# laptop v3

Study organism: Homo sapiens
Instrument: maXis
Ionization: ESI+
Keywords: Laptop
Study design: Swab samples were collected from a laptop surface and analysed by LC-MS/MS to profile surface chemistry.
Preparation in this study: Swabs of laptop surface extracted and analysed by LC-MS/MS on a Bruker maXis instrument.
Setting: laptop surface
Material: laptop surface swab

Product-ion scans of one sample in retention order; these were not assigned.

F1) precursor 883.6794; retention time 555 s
129.9880:20 145.0178:13 158.9640:15 226.9521:53 265.9676:13 295.1629:12 435.2794:11 629.4151:11 631.4220:11 702.5781:11 815.5336:14 880.6335:16 881.6158:16 883.6745:100

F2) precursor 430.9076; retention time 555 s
148.1062:10 158.9629:51 159.9645:10 197.9865:14 205.2067:11 226.9517:100 226.9910:13 228.9545:9 295.0980:10 295.1356:11 311.3024:16 365.1344:48 385.2133:9 429.3500:11

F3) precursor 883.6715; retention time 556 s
132.9891:20 158.9715:29 219.0652:19 226.9504:35 235.1268:19 265.9662:32 299.0729:18 318.1819:23 404.9262:18 469.9257:26 605.9164:23 880.6291:26 881.6149:24 883.6747:100

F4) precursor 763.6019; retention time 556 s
226.9481:73 241.1624:28 282.1375:26 303.1305:27 306.8879:28 430.9046:70 727.4883:37 735.2347:30 740.9772:27 744.1959:30 744.5105:27 759.5312:35 760.4700:29 761.5714:100

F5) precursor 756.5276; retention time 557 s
129.9921:6 158.9654:7 226.9523:8 265.9648:7 365.1315:5 447.2534:5 471.3067:8 497.3161:6 753.2789:7 753.5425:7 753.8375:5 754.5121:6 754.5576:10 756.5251:100

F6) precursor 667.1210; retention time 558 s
158.9645:29 202.9798:13 226.9501:48 328.1844:13 340.0033:13 345.2185:13 350.2948:13 362.9250:25 383.2531:14 385.2354:18 503.1955:16 664.4410:19 665.4861:14 667.1260:100

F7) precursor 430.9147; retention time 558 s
90.9735:12 135.9918:7 158.0319:6 158.9647:100 191.1102:9 198.1084:7 205.1300:7 221.9773:7 226.9512:42 227.9749:8 322.1464:9 365.1353:7 366.1758:9 429.2254:8

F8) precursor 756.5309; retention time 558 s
226.9502:12 265.9673:7 337.0879:3 362.9315:3 365.1395:3 430.9095:3 645.4741:2 689.5419:3 703.4865:2 719.8508:3 735.5131:3 753.5087:2 754.5567:4 756.5298:100

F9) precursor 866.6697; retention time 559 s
129.9895:18 226.9519:36 266.9800:16 287.9387:15 309.9903:16 333.2002:22 337.2267:15 378.2834:15 498.9057:19 799.5880:19 800.5737:15 831.5722:15 855.2050:15 866.6672:100

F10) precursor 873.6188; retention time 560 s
158.9722:15 226.9489:19 265.9674:15 294.9383:11 362.9268:9 430.9137:9 469.9223:10 469.9717:9 605.9052:12 869.6444:11 870.6675:10 871.4479:11 871.6483:10 873.6116:100

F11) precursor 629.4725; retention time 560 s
133.1108:9 283.1163:9 297.9705:9 315.1111:10 317.1733:100 318.1730:9 319.1760:10 320.0080:8 345.1989:14 347.2182:13 348.2276:11 375.2366:12 474.3092:10 627.4941:13

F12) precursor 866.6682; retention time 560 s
158.9630:16 203.0531:17 226.9529:41 270.9837:15 321.0618:17 385.2441:17 581.3174:15 582.4188:15 611.3883:21 613.3972:16 615.4186:23 693.6826:16 794.6092:23 866.6640:100
